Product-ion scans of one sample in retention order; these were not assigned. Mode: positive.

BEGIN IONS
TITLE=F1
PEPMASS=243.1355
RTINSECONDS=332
243.1354 100
230.0873 7
230.0028 6
227.1053 8
221.0375 6
202.0712 6
190.0382 8
181.0807 11
128.9887 6
97.1012 7
END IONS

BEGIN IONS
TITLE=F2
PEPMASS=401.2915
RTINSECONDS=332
401.2925 100
399.3279 12
383.3381 15
381.2866 12
352.0417 15
318.2028 11
277.1372 11
228.9779 17
175.0807 12
129.0760 11
END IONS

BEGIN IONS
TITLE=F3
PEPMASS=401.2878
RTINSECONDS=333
401.2893 100
399.3105 18
388.0026 15
381.6776 15
370.1033 10
363.7008 12
311.2086 13
239.2446 11
225.1368 10
201.7789 13
END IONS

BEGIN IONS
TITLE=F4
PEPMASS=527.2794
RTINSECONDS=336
527.2724 39
509.2896 13
496.2527 13
414.0420 12
342.3113 15
341.3081 18
261.0121 13
207.0475 16
154.9386 13
142.9399 100
END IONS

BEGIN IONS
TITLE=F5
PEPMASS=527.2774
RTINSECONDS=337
527.2754 18
508.3124 9
491.3669 7
422.2504 6
413.2628 7
341.3059 13
257.1230 8
204.9112 7
142.9385 100
142.0262 23
END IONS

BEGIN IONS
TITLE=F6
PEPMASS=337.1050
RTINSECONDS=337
337.1069 100
335.2603 6
335.2029 5
314.6629 5
253.0341 5
208.0733 5
200.0733 8
179.0533 5
95.0601 17
86.0980 5
END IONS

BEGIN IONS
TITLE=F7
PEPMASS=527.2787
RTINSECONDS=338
527.2731 25
509.8106 6
394.1385 6
359.3093 8
341.2997 12
333.1169 6
289.1661 7
160.9504 8
142.9388 100
142.9104 14
END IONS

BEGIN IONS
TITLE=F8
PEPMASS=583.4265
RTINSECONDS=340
583.4274 100
348.2141 20
347.2108 44
330.2046 15
329.2005 66
312.1862 5
311.1905 74
311.1379 4
293.1811 9
190.0516 4
END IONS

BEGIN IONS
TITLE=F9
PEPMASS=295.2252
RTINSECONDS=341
295.2245 100
267.2343 4
265.1778 6
255.2325 18
237.2228 9
228.1059 4
219.2141 7
125.0898 5
97.0646 8
85.0281 9
END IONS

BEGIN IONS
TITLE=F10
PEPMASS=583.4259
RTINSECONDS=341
583.4268 100
349.2199 14
347.2089 35
330.1995 13
329.1983 74
311.1894 68
293.1841 18
253.0076 12
164.9173 30
149.0596 15
END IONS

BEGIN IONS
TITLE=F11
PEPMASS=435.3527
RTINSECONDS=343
435.3568 100
433.3873 5
433.0286 6
407.1672 5
265.2555 5
265.1637 5
264.2682 7
164.8089 5
142.0223 5
105.0692 5
END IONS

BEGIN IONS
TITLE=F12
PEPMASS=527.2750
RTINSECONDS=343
353.2192 6
341.3018 11
303.2311 5
176.1417 6
155.0065 6
144.9367 11
142.9377 100
142.0246 13
124.9999 6
123.1178 5
END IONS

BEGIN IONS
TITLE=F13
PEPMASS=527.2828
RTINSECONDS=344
527.2831 18
525.2281 9
421.2744 15
342.0731 8
341.3085 26
323.2579 8
301.0832 9
160.9472 12
144.9346 12
142.9403 100
END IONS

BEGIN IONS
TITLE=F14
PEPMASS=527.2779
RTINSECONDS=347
527.2701 9
474.0167 4
421.2733 5
342.3263 5
341.3065 13
204.9254 4
185.9866 4
144.9386 11
143.9406 6
142.9384 100
END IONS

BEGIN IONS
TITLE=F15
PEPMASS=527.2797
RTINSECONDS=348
527.2838 9
419.2629 7
370.6613 7
369.4023 5
342.3148 6
341.2969 14
337.1042 6
160.9527 15
144.9347 9
142.9383 100
END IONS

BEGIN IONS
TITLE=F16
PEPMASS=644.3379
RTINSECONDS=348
598.3137 41
558.2886 26
557.2824 100
540.2884 31
539.2745 70
521.2687 22
213.9685 38
190.9522 29
172.9411 28
154.9326 31
END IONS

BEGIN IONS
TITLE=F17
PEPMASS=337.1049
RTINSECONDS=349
337.1077 100
335.2164 6
321.2857 5
312.9537 6
298.1605 5
280.1133 6
249.1763 5
208.1013 6
149.0544 5
108.0873 6
END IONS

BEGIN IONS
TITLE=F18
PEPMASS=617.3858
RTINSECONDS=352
617.3856 100
540.0101 100
477.9918 50
475.9971 68
455.9913 39
415.9774 40
393.9743 40
331.9551 40
247.9341 38
191.9597 46
END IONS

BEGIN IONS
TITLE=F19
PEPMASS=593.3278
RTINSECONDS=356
593.3358 20
591.3140 15
344.1725 12
343.1656 20
305.1879 23
303.1690 15
302.1597 23
301.1582 100
285.1617 11
180.1011 17
END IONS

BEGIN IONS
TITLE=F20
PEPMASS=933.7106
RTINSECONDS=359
637.4588 8
636.4647 35
635.4562 81
373.2243 6
356.2181 16
355.2169 100
343.2267 7
337.2066 38
319.1927 8
243.0869 4
END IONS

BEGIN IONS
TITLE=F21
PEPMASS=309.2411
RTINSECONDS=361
309.2394 100
287.9580 10
269.2468 11
180.9612 9
153.1195 11
149.0077 8
144.0012 9
133.0663 13
109.0985 9
107.0869 10
END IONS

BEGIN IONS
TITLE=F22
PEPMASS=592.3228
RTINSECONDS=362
466.2357 13
344.1727 9
343.1679 18
304.1703 7
303.1686 18
302.1552 18
301.1561 100
301.1211 9
273.1594 8
180.1030 37
END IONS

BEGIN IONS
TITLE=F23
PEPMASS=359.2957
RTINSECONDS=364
359.2994 100
341.2882 13
249.1784 15
237.1796 11
206.1536 12
181.1208 14
177.1292 12
163.1452 13
153.0942 12
135.1164 14
END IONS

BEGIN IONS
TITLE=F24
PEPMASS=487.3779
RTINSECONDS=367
487.3762 100
484.3508 5
484.2879 5
403.8364 5
395.6964 5
355.3958 5
343.8760 4
313.2777 5
183.1834 6
175.0395 5
END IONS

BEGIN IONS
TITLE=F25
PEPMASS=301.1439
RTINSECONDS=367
301.1408 100
299.1093 10
283.3279 13
282.3157 53
282.2813 16
181.1487 12
177.0175 10
159.1158 9
122.1039 10
95.0880 11
END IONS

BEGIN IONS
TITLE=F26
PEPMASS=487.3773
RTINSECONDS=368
487.3738 100
451.2594 8
429.2412 18
300.2616 8
299.2617 9
248.1327 10
189.1679 10
184.0436 10
133.0338 12
95.0883 9
END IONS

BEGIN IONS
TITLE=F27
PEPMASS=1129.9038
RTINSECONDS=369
755.6133 7
754.6091 14
753.6045 28
736.5938 5
735.5920 6
360.2996 27
359.2954 100
341.2844 10
323.2750 5
209.1558 4
END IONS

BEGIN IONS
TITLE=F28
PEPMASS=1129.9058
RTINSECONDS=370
755.6106 11
754.6081 17
753.6147 28
736.5898 8
735.5919 10
360.2964 21
359.2942 100
209.1546 13
205.1561 7
195.1388 11
END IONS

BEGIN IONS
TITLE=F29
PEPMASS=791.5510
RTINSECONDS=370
791.5501 42
452.2821 28
452.2241 8
451.2738 100
434.2737 14
433.2600 34
415.2609 10
397.2417 8
371.6721 8
184.0767 8
END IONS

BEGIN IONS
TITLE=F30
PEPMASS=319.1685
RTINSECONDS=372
319.1674 100
317.3252 41
315.1458 11
307.1563 10
306.6858 12
297.7867 10
275.1650 12
240.1634 13
209.0535 11
131.9753 11
END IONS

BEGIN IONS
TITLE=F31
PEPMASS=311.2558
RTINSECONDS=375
311.2563 100
270.7021 5
260.0131 5
228.9767 4
216.1435 6
192.1370 5
172.0570 4
122.0742 5
95.0848 4
88.0432 4
END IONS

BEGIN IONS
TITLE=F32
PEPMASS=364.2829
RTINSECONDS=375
364.2809 100
343.1768 4
337.1125 4
301.2035 5
283.1016 4
261.1485 3
247.2582 4
215.1053 5
202.1104 5
86.1011 4
END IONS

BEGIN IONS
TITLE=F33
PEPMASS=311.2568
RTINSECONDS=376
311.2574 100
287.6996 11
274.0941 8
268.1586 7
262.9005 9
262.1222 8
251.2368 9
189.0803 8
117.0785 7
113.0643 7
END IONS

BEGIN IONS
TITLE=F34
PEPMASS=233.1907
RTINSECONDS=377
233.1879 100
218.1587 10
217.1649 21
217.1387 7
200.1050 7
199.1115 6
195.1318 6
191.1319 10
175.1172 7
167.0295 7
END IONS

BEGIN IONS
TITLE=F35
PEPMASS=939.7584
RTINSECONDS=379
641.4948 9
640.4928 38
639.4899 100
375.2433 21
358.2364 9
357.2325 43
345.2393 19
340.2241 6
339.2225 36
321.2104 8
END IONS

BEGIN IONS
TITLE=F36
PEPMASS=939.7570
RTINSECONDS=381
641.4949 8
640.4933 36
639.4901 100
375.2427 20
358.2359 9
357.2325 46
345.2389 20
340.2251 9
339.2222 41
321.2108 9
END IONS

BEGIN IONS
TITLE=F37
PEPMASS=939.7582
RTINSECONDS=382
641.4951 9
640.4931 39
639.4902 100
375.2426 15
358.2364 6
357.2327 32
345.2388 15
340.2263 5
339.2219 27
321.2118 5
END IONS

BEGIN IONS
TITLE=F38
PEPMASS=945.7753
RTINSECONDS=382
646.5089 6
645.5052 19
643.4880 3
641.4962 8
640.4931 6
639.4879 3
357.2331 4
346.2427 21
345.2391 100
339.2223 4
END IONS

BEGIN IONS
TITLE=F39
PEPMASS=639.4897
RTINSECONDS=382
639.4899 96
380.2428 4
376.2466 6
375.2437 48
358.2343 26
357.2321 100
345.2314 5
340.2274 16
339.2224 88
321.2115 16
END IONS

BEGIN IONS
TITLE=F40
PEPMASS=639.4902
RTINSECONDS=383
639.4900 90
376.2462 12
375.2398 33
361.2281 3
358.2325 23
357.2325 93
340.2253 17
339.2206 100
322.2029 3
321.2099 16
END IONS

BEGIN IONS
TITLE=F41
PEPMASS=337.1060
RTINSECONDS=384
337.1036 100
324.3364 4
283.1711 3
265.1458 4
257.0104 3
214.0974 3
185.9975 3
179.0931 4
151.0905 4
139.9703 4
END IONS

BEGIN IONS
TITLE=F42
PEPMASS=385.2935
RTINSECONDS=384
385.2929 100
367.3327 9
358.2313 14
357.2277 18
339.2210 20
323.2614 13
321.2128 9
304.0048 9
121.0927 8
82.9448 10
END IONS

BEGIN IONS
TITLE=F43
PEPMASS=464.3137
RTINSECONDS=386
464.3187 100
446.4087 6
446.2887 6
327.2948 6
310.3131 13
293.3031 14
292.3036 17
251.1391 6
173.0142 7
133.0847 7
END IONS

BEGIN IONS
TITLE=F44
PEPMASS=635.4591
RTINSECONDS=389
635.4587 87
374.2285 13
373.2277 76
356.2238 23
355.2171 100
343.2220 9
338.2109 10
338.1110 6
337.2077 28
337.1058 36
END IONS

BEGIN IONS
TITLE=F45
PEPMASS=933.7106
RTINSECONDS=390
641.4784 6
637.4662 9
636.4626 40
635.4590 100
374.2311 6
373.2277 32
356.2207 7
355.2170 46
343.2233 53
337.2067 10
END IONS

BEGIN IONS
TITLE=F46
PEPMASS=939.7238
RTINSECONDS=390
643.4824 2
642.4796 8
641.4754 17
637.4655 3
636.4641 2
356.2196 2
355.2165 2
345.2292 2
344.2265 21
343.2234 100
END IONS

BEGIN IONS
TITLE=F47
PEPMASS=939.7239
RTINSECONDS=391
642.4789 8
641.4756 20
637.4631 4
636.4597 3
635.4590 2
373.2281 2
355.2184 3
345.2280 2
344.2265 22
343.2234 100
END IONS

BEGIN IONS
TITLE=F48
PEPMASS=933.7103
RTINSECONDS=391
641.4715 5
637.4666 9
636.4607 42
635.4587 100
374.2326 9
373.2282 49
356.2194 9
355.2173 59
343.2237 51
337.2052 13
END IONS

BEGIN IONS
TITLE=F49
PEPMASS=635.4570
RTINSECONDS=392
635.4551 69
374.2278 25
373.2285 100
357.2320 12
356.2181 16
355.2162 87
338.1061 12
337.2066 35
337.1048 56
321.2449 9
END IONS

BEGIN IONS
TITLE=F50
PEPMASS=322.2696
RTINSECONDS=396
322.2649 100
313.7605 8
267.2071 6
261.1075 7
229.1324 7
199.9750 6
198.1368 6
189.1257 19
180.1249 14
110.1080 6
END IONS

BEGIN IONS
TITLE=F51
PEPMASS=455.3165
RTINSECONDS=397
455.3154 100
409.2221 15
313.2769 18
313.2395 11
313.1824 10
281.3120 10
187.1504 14
174.9957 10
140.0690 15
84.0835 18
END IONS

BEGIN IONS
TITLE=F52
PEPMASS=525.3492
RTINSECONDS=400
525.3548 100
509.4047 13
469.2198 8
421.2771 9
359.2383 8
341.3094 24
339.2843 10
301.1374 10
117.0931 15
88.0382 8
END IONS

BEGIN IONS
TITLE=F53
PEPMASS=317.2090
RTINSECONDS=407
317.2070 100
315.3229 7
315.1757 11
274.0511 8
260.0938 9
258.1079 8
161.0648 10
150.0700 10
149.0597 15
105.0344 8
END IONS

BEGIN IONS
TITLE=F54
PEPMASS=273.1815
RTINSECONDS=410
273.1838 100
231.1107 4
228.0666 4
227.1020 5
219.0555 4
195.2036 4
191.0375 5
147.1300 5
111.1177 8
83.0857 4
END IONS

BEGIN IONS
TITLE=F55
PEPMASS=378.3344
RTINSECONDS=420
378.3384 100
376.3365 12
329.2112 7
323.1406 8
316.9630 9
316.1046 7
255.2269 7
184.0692 7
141.0926 10
99.1140 6
END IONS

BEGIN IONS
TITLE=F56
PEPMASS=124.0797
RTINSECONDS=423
109.0355 100
97.0497 72
81.0703 45
END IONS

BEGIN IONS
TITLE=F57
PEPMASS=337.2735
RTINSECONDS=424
337.2728 100
319.3055 19
292.2617 13
281.1870 10
278.1772 19
234.8872 10
212.0670 12
156.1444 13
109.0760 12
97.1022 11
END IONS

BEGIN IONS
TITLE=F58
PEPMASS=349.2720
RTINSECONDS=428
349.2714 100
331.2690 5
325.2043 7
293.2092 4
292.0274 4
253.1839 4
206.1252 5
173.9673 5
158.0925 4
151.0667 7
END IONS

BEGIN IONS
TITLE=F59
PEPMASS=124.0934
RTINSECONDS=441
115.9482 100
END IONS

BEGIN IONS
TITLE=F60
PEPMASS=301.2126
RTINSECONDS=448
301.2124 100
276.2641 4
259.2582 2
258.2539 14
257.2520 3
240.2392 6
123.1163 1
104.0860 1
97.0966 1
89.0611 3
END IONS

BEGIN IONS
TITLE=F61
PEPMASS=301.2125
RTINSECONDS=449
301.2130 100
276.2635 8
275.2580 4
259.2621 5
258.2516 28
257.2456 5
240.2380 9
156.1426 3
103.0783 3
85.0977 4
END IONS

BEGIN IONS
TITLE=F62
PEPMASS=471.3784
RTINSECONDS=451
471.3822 100
469.3354 7
469.2446 8
468.4014 6
428.2589 7
329.1741 7
226.8762 7
211.0654 10
210.0736 8
205.1065 7
END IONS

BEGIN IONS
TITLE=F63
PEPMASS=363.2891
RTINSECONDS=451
363.2889 100
341.2264 6
259.1113 7
233.0596 9
229.0417 6
210.0806 6
193.1337 6
164.0784 8
163.9438 8
131.0034 8
END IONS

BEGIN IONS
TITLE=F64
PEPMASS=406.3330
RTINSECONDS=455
406.3280 100
361.3308 6
360.3239 9
357.2417 11
339.2263 11
250.1821 7
221.1793 7
193.1385 6
155.0052 7
81.0163 6
END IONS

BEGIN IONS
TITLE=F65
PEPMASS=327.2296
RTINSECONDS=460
327.2297 100
285.1482 7
284.2671 7
254.1362 8
227.1423 7
204.0579 6
168.1559 7
123.0432 7
121.0995 7
86.1054 8
END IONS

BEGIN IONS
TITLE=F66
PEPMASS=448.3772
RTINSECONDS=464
448.3721 100
365.1410 10
327.0857 7
309.1283 7
242.8432 8
189.0889 9
151.0750 6
128.9543 9
115.0527 7
80.9473 7
END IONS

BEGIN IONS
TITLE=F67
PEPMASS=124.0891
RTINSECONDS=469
124.0861 100
123.0909 13
END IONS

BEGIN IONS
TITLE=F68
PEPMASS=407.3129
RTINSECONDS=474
407.3089 100
366.2011 8
338.9627 7
308.3815 9
306.8299 7
279.1668 7
264.2714 8
225.1158 7
134.9976 8
107.0786 8
END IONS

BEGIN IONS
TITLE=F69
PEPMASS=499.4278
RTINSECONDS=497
499.4268 100
497.4766 5
497.2906 6
452.4100 5
399.2475 5
252.8902 5
184.8880 7
155.0520 8
94.9029 7
90.9743 5
END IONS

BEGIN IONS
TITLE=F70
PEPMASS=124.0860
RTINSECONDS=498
124.0871 100
115.9617 1
107.0611 1
83.0567 3
END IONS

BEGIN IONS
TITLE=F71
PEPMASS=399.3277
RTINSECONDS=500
399.3226 100
393.1951 10
381.3083 10
360.1663 10
219.1437 10
218.1993 8
171.1284 11
123.0788 9
119.0801 10
83.0856 10
END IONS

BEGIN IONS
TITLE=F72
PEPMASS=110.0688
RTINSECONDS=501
110.0686 14
106.0152 89
100.0162 14
97.0085 100
90.9619 31
88.0036 66
END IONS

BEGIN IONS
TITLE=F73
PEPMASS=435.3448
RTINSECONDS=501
435.3416 100
433.3181 13
433.2961 11
322.1348 8
302.0404 7
282.2280 8
268.1072 7
244.8336 7
196.0643 6
184.8896 13
END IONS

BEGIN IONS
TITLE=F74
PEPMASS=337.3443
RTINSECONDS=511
337.3438 100
329.9716 32
295.1586 17
288.9990 19
264.1703 17
227.1382 18
184.8934 17
158.0690 20
96.0873 18
81.9711 19
END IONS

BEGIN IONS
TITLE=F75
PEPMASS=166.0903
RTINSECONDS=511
150.0639 4
126.0880 5
125.0845 10
125.0700 10
124.0872 100
124.0652 5
123.0908 6
107.0595 4
95.0824 6
84.0442 4
END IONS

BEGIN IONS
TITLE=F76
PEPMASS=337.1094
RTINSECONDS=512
337.1054 100
320.3341 3
298.0815 2
292.2730 2
282.2545 3
269.0009 3
170.9538 2
169.0303 8
95.0882 3
81.0712 4
END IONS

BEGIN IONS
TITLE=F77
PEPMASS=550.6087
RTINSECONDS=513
505.3435 35
427.3047 34
414.7719 33
384.7345 55
371.2266 34
313.0157 36
298.3451 100
190.8916 43
99.0812 37
90.9833 35
END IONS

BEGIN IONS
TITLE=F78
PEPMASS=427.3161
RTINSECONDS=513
427.3147 100
413.3694 13
409.3844 11
283.2799 7
184.8884 9
166.1170 9
165.0909 12
162.8752 7
105.0728 8
90.9777 11
END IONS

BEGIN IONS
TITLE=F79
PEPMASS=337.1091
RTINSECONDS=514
337.1052 100
335.2964 5
335.1082 7
330.3122 5
298.1453 5
214.8678 5
177.1655 5
169.0366 5
152.0079 9
83.0884 8
END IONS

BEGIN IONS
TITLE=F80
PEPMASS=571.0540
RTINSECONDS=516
571.0500 100
568.5683 16
554.5129 12
534.5226 11
336.9270 12
301.2924 14
300.2847 16
270.2736 26
264.2704 14
95.0831 17
END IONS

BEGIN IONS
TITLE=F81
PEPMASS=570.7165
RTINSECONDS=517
570.7148 100
568.5624 23
552.5338 38
535.5283 12
427.3116 12
400.7467 11
300.2957 11
270.2850 11
186.1238 16
117.0902 13
END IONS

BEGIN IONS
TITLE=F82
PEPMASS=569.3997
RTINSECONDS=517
566.5538 48
554.5425 36
553.4399 45
552.5313 100
534.5301 92
518.5024 37
428.3130 37
427.3148 36
244.1704 46
157.1037 35
END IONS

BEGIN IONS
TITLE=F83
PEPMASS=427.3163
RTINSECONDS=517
427.3100 100
425.2103 10
408.3844 19
332.8654 10
310.8424 13
243.2234 17
226.9529 15
202.0853 11
187.1512 11
95.0844 14
END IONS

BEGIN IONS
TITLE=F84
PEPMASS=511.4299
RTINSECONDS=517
511.4283 100
493.4169 8
427.3163 14
237.2436 10
225.2199 10
216.9031 8
184.2153 8
159.0775 9
142.0253 11
111.1174 9
END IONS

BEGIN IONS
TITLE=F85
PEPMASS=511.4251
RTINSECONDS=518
511.4272 100
494.4421 14
451.4065 10
400.2136 9
391.2437 10
369.3562 11
281.1703 9
184.8931 11
155.0179 12
128.9525 9
END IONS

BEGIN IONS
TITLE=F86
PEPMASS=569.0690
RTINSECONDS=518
553.5305 31
552.5340 100
535.5303 20
534.5217 43
288.2929 17
283.2852 24
270.2762 45
252.2673 20
247.8252 21
186.1234 31
END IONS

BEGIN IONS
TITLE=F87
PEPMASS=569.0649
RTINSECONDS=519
563.3810 47
554.5243 44
553.5345 94
552.5329 72
534.5168 100
421.7855 37
310.3050 58
270.2807 38
240.2716 39
215.1515 44
END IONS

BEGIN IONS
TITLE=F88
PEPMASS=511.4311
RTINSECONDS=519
509.4092 100
508.3846 58
442.5327 75
416.7902 62
354.9869 67
226.9284 60
217.8362 63
209.0557 58
185.8934 63
80.9511 86
END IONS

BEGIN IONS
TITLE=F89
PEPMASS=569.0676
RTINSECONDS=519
554.4964 41
552.5283 78
516.5741 43
427.3224 100
312.3121 51
302.2212 43
300.2952 44
284.8163 55
247.8274 57
80.9485 46
END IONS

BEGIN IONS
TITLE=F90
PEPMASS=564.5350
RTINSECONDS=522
564.5412 62
562.3387 18
550.5135 15
528.5212 15
310.3121 35
283.2849 19
282.2777 51
265.2773 15
264.2728 100
117.0880 18
END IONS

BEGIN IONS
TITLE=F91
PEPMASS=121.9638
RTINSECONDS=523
122.0943 31
122.0773 17
121.9656 100
END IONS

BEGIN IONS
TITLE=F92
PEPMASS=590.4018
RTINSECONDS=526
590.4042 100
588.5463 59
587.5436 88
587.4777 14
576.5657 8
344.1917 8
343.1662 10
327.3453 9
310.3098 16
302.8231 10
END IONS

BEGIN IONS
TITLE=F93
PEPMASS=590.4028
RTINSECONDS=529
590.4011 100
588.5527 55
588.4150 6
587.5500 95
587.4739 8
567.0274 3
427.3148 4
215.1389 6
186.1207 8
81.0294 5
END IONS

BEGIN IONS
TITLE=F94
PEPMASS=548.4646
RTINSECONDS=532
548.4695 100
546.4179 6
545.2725 4
471.3017 5
431.8423 4
345.2479 5
298.3474 26
284.8119 5
184.8910 6
87.0463 6
END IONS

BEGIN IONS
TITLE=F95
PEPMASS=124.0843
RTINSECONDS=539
124.0865 100
115.9646 1
91.0408 1
83.0585 1
END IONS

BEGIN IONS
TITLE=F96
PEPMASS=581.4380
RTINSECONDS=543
581.4392 100
579.3497 4
578.6642 11
578.6041 4
562.5240 4
381.2624 4
304.2625 3
280.2700 6
227.2009 5
184.8914 7
END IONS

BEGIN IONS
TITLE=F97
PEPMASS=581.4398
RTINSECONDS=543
581.4401 100
579.6724 3
579.5582 2
579.4566 3
578.3935 4
264.2708 2
243.9402 2
184.8910 4
111.1155 3
80.9478 2
END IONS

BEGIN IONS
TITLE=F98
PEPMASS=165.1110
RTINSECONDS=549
165.1085 86
148.0673 9
137.0936 9
132.0687 7
124.0857 100
120.0833 7
119.9712 9
111.0891 7
107.0452 9
84.0426 14
END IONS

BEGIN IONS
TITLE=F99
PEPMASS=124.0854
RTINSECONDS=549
124.0867 100
110.0933 1
107.0619 1
105.9587 1
84.0575 1
83.0608 2
END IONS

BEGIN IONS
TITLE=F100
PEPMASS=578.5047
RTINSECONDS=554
578.5121 100
576.4963 33
576.4227 17
575.4940 12
575.4080 18
557.5110 6
302.2231 9
243.9622 11
196.9760 7
87.0412 11
END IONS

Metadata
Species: Homo sapiens
Instrument: impact
Sample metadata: method: C18 reverse phase, ESI positive, Maxis Impact HD; material: feces; time: day 24; clinical group: healthy; extract: ethanol-water (9:1)
Project: Malawi Legume Study
